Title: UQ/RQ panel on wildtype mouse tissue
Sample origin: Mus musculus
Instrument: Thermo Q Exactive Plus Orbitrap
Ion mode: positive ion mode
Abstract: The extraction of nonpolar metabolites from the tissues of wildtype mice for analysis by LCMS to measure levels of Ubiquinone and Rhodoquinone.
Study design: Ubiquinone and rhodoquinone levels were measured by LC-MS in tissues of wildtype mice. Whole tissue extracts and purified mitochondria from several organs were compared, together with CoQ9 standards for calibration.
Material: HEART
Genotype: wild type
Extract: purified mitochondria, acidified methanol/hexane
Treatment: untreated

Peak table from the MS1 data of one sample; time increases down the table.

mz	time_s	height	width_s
661.626	319	1.5e4	6
734.697	320	2.2e4	17
819.610	320	1.5e4	10
938.289	320	2.8e4	3
904.762	320	2.4e4	15
999.749	320	2.3e4	4
883.711	320	2.1e4	4
822.743	320	2.1e4	28
853.740	320	1.9e4	10
836.578	320	1.9e4	9
719.544	320	1.7e4	25
706.682	320	1.6e4	13
874.776	320	1.6e4	20
878.793	320	1.5e4	6
814.672	321	3.9e4	8
796.528	321	2.7e4	8
720.683	321	2.5e4	9
640.677	321	2.4e4	5
815.693	321	2.3e4	6
806.753	321	2.1e4	16
825.697	321	1.8e4	8
790.586	321	1.7e4	10
697.667	321	1.6e4	7
909.703	322	2.7e4	7
798.691	322	2.3e4	7
848.784	322	2.1e4	9
777.573	322	1.7e4	7
785.696	322	1.7e4	4
632.541	322	3.5e4	7
799.695	322	1.9e4	9
755.669	322	1.9e4	5
925.769	322	1.8e4	7
808.715	322	1.8e4	11
787.627	322	1.6e4	8
750.718	323	2.0e4	11
850.769	323	1.5e4	6
963.710	323	1.5e4	4
864.776	323	4.7e4	15
840.708	323	2.9e4	9
748.555	323	2.8e4	4
649.428	323	2.6e4	10
910.707	323	2.1e4	6
879.585	323	2.0e4	9
619.431	323	1.8e4	3
744.574	324	1.7e4	11
843.711	325	4.3e4	10
680.656	325	4.2e4	13
866.710	325	3.9e4	9
952.718	325	2.9e4	4
898.760	325	2.8e4	36
761.583	325	2.6e4	10
729.559	325	2.4e4	2
731.579	325	1.8e4	3
710.636	325	1.7e4	4
863.609	325	1.7e4	4
940.805	325	3.8e4	9
726.597	325	3.0e4	5
860.747	325	2.9e4	17
865.674	325	2.7e4	3
623.381	325	2.6e4	5
842.702	325	2.4e4	10
695.438	325	1.9e4	7
931.774	325	1.8e4	4
693.467	325	1.8e4	7
834.747	325	1.7e4	6
942.764	326	5.8e4	6
716.553	326	3.4e4	190
920.723	326	3.3e4	3
658.630	326	2.5e4	6
907.650	326	2.5e4	10
806.560	326	2.5e4	25
933.691	326	2.4e4	11
601.454	326	2.0e4	5
838.765	326	2.0e4	5
880.757	326	2.0e4	6
751.538	326	1.9e4	4
900.774	326	1.9e4	6
948.726	326	1.8e4	9
640.579	326	1.8e4	13
879.758	326	1.7e4	21
964.719	326	1.6e4	8
600.605	326	1.6e4	26
901.713	326	1.5e4	5
914.787	326	5.5e4	9
614.484	326	3.7e4	43
723.498	326	2.7e4	7
746.561	326	1.9e4	21
771.669	326	1.6e4	7
778.741	326	1.6e4	3
966.713	326	1.6e4	2
922.749	327	4.2e4	17
792.567	327	2.6e4	11
753.507	327	2.5e4	11
788.618	327	2.4e4	6
656.517	327	2.4e4	8
806.745	327	2.0e4	21
659.635	327	1.9e4	7
636.623	327	1.7e4	7
811.718	327	1.7e4	27
689.525	327	1.6e4	6
903.699	327	1.6e4	6
906.806	327	1.5e4	7
855.748	328	4.9e4	10
909.692	328	3.4e4	15
730.563	328	2.9e4	142
796.524	328	2.7e4	6
666.466	328	2.2e4	63
884.707	328	2.2e4	14
859.686	328	1.8e4	8
916.804	328	4.4e4	7
881.777	328	3.6e4	11
829.732	328	3.1e4	9
842.697	328	2.6e4	3
853.746	328	2.1e4	12
738.543	328	2.0e4	12
838.748	328	1.9e4	2
876.813	328	1.8e4	9
902.693	328	1.7e4	6
862.760	329	5.8e4	11
828.707	329	2.8e4	9
929.752	329	1.9e4	5
999.757	329	1.9e4	6
810.721	329	1.7e4	12
749.551	329	1.5e4	4
737.549	330	5.5e4	38
980.279	330	5.3e4	42
989.697	330	5.0e4	6
923.723	330	4.7e4	5
889.788	330	4.1e4	10
836.740	330	3.3e4	9
672.627	330	3.3e4	7
913.750	330	3.1e4	6
898.743	330	2.7e4	6
977.721	330	2.7e4	17
792.577	330	2.3e4	6
694.679	330	2.2e4	6
934.831	330	2.0e4	9
827.707	330	1.9e4	10
958.778	330	1.7e4	18
993.689	330	1.7e4	7
790.579	330	1.7e4	17
797.538	330	1.6e4	25
601.467	330	1.6e4	5
866.725	330	3.8e4	7
939.674	330	2.8e4	3
694.671	330	2.4e4	5
744.667	330	2.1e4	4
998.804	330	1.9e4	6
745.669	330	1.7e4	7
720.713	330	1.6e4	15
748.704	331	2.0e4	9
940.697	331	1.6e4	8
981.280	331	5.0e4	44
908.814	331	2.5e4	4
655.495	331	2.3e4	14
858.656	331	1.9e4	14
956.787	331	1.8e4	7
927.771	332	3.0e4	10
878.769	332	2.5e4	6
910.711	332	2.5e4	7
930.773	332	2.5e4	10
656.509	332	2.0e4	8
687.383	332	2.0e4	8
978.717	332	1.5e4	6
722.492	333	4.9e4	7
883.697	333	2.6e4	7
900.756	333	2.5e4	12
601.458	333	1.8e4	6
855.752	333	1.7e4	3
732.557	334	2.9e4	26
790.593	334	1.8e4	5
679.679	334	1.7e4	8
912.744	334	2.0e4	9
748.715	334	1.8e4	6
786.597	334	1.6e4	10
658.509	335	3.1e4	128
683.633	335	2.2e4	11
917.690	335	2.1e4	7
744.570	335	2.1e4	12
886.722	335	1.9e4	7
858.672	335	1.8e4	5
672.527	336	4.3e4	304
645.499	336	2.8e4	38
890.802	336	2.2e4	2
656.523	336	2.1e4	23
893.706	336	5.3e4	4
840.697	336	4.1e4	8
967.670	336	2.4e4	4
731.424	336	1.9e4	7
875.559	336	1.8e4	4
751.534	336	1.8e4	4
854.582	336	1.6e4	34
841.697	337	3.9e4	18
925.717	337	3.1e4	7
788.623	337	2.0e4	4
717.433	337	1.9e4	5
635.463	338	3.4e4	150
643.368	338	2.8e4	46
863.619	338	2.5e4	14
649.435	338	2.4e4	9
659.510	338	2.1e4	34
816.707	338	2.0e4	6
889.648	338	1.7e4	4
873.693	339	3.6e4	6
847.664	339	2.9e4	6
917.678	339	2.3e4	10
748.708	339	2.1e4	6
975.743	339	4.9e4	11
755.690	339	2.1e4	7
996.803	340	4.8e4	6
991.716	340	2.8e4	10
911.716	340	2.2e4	4
916.685	340	2.2e4	4
844.729	340	2.0e4	10
764.692	340	1.9e4	6
924.782	341	3.8e4	13
866.794	341	3.4e4	14
941.711	341	1.7e4	13
643.523	341	1.7e4	10
755.698	341	1.6e4	12
652.664	341	3.1e4	10
832.627	341	1.8e4	26
965.688	342	2.0e4	3
719.552	342	1.8e4	9
854.569	342	1.7e4	6
848.794	342	1.7e4	10
873.708	342	3.0e4	8
664.655	342	2.3e4	7
883.785	342	2.3e4	4
857.759	342	2.2e4	6
601.519	342	1.6e4	7
881.772	342	1.6e4	23
914.783	343	5.6e4	9
918.832	343	3.3e4	10
953.746	343	2.8e4	4
917.802	343	2.6e4	6
913.733	343	2.4e4	12
935.710	343	2.3e4	18
857.774	343	2.3e4	5
940.781	343	2.1e4	9
910.702	343	1.8e4	17
984.275	343	1.7e4	40
850.783	343	1.7e4	12
932.793	343	1.5e4	6
886.731	343	1.5e4	5
916.814	344	4.9e4	7
899.734	344	4.3e4	6
889.799	344	3.2e4	7
746.560	344	2.2e4	28
887.726	344	1.6e4	7
797.541	344	1.5e4	18
876.805	344	1.5e4	7
845.728	344	3.8e4	8
689.521	344	1.8e4	7
786.595	344	1.7e4	5
929.766	344	1.6e4	7
980.743	345	1.8e4	5
647.417	346	3.8e4	6
720.731	346	2.0e4	4
863.768	346	2.0e4	10
695.442	346	1.8e4	4
846.747	346	1.7e4	6
651.560	346	1.5e4	7
855.742	346	1.5e4	23
601.463	346	1.8e4	6
623.384	346	1.7e4	6
675.665	347	3.3e4	7
690.525	347	2.2e4	38
879.597	347	2.1e4	16
937.725	347	2.1e4	17
755.681	347	1.8e4	8
854.583	347	1.6e4	9
864.776	347	5.6e4	18
697.650	347	4.7e4	9
891.807	347	3.7e4	17
791.559	347	1.7e4	9
792.584	348	3.4e4	77
705.513	348	1.6e4	16
998.817	349	2.7e4	9
838.773	349	1.6e4	6
886.718	349	1.5e4	7
748.546	349	2.6e4	33
700.556	349	2.0e4	18
838.760	349	1.9e4	10
643.610	349	1.9e4	12
887.704	349	1.5e4	6
856.739	350	4.2e4	8
928.773	350	3.1e4	4
776.741	350	1.5e4	39
621.630	350	5.3e4	11
929.791	350	2.6e4	4
843.715	350	1.8e4	4
930.770	350	1.7e4	9
629.496	350	1.6e4	7
915.674	351	3.9e4	8
882.769	351	2.0e4	7
993.724	351	1.8e4	4
983.663	351	1.7e4	5
899.716	352	5.6e4	8
933.732	352	2.1e4	5
830.743	352	1.9e4	4
726.454	352	1.5e4	9
975.818	352	2.7e4	6
954.756	352	2.7e4	8
955.778	352	1.8e4	7
601.516	352	1.6e4	7
929.771	353	3.1e4	4
744.578	353	2.0e4	33
853.744	353	1.9e4	20
777.580	353	1.6e4	16
707.478	353	1.6e4	8
866.773	353	1.6e4	4
811.556	353	1.6e4	17
906.813	353	1.5e4	6
732.553	354	2.8e4	24
977.749	354	2.6e4	13
993.708	354	1.9e4	9
761.582	354	1.5e4	48
974.813	354	4.7e4	7
976.817	354	1.7e4	4
983.675	355	3.2e4	4
793.595	355	3.0e4	42
911.711	355	3.2e4	20
673.525	355	1.9e4	63
612.507	355	1.6e4	73
885.702	356	2.4e4	20
751.526	357	1.9e4	16
889.665	357	1.6e4	4
916.810	357	4.0e4	4
835.567	357	2.9e4	14
631.538	357	2.1e4	5
678.681	357	1.9e4	7
912.733	357	1.9e4	10
794.607	357	1.8e4	28
975.790	357	1.5e4	4
840.571	358	1.5e4	6
862.674	358	2.1e4	4
791.555	358	1.9e4	14
861.678	358	1.8e4	11
847.769	358	1.7e4	11
892.661	359	4.1e4	5
873.772	359	4.1e4	10
666.592	359	1.9e4	7
762.562	359	1.8e4	38
865.649	360	4.0e4	9
823.673	360	2.3e4	6
879.758	360	1.9e4	15
914.763	360	1.5e4	8
818.727	360	5.2e4	8
959.681	360	5.2e4	6
748.548	360	2.4e4	22
787.623	360	2.0e4	33
665.584	361	3.6e4	8
907.641	361	2.6e4	8
926.814	361	2.5e4	8
767.532	361	2.0e4	35
884.703	361	1.7e4	13
687.403	361	1.7e4	4
843.701	361	1.5e4	12
904.705	361	1.5e4	3
621.444	362	4.5e4	277
792.722	362	2.7e4	6
645.503	362	2.3e4	13
797.665	362	2.2e4	6
601.474	362	1.5e4	4
817.456	362	4.9e4	102
669.424	362	4.0e4	52
839.651	362	3.4e4	6
920.686	362	3.4e4	3
866.658	362	3.2e4	7
788.615	362	3.1e4	93
867.677	362	2.8e4	9
649.433	362	2.5e4	9
814.640	362	2.3e4	17
818.471	362	2.2e4	20
813.629	362	2.2e4	7
629.501	362	2.0e4	113
840.677	362	1.7e4	6
793.735	362	1.5e4	10
933.666	363	3.8e4	8
614.484	363	3.4e4	153
900.790	363	2.5e4	12
913.730	363	2.1e4	26
947.760	363	1.8e4	8
834.603	363	1.6e4	61
705.517	363	1.6e4	8
820.736	363	1.5e4	6
944.712	363	3.8e4	6
909.671	363	2.1e4	9
858.663	363	2.0e4	28
853.755	363	2.0e4	5
726.464	363	2.0e4	12
776.575	363	1.9e4	14
880.609	363	1.8e4	12
749.543	363	1.8e4	32
643.516	363	1.6e4	61
661.505	364	2.4e4	63
738.540	364	1.6e4	11
733.551	364	1.6e4	11
741.680	364	1.5e4	12
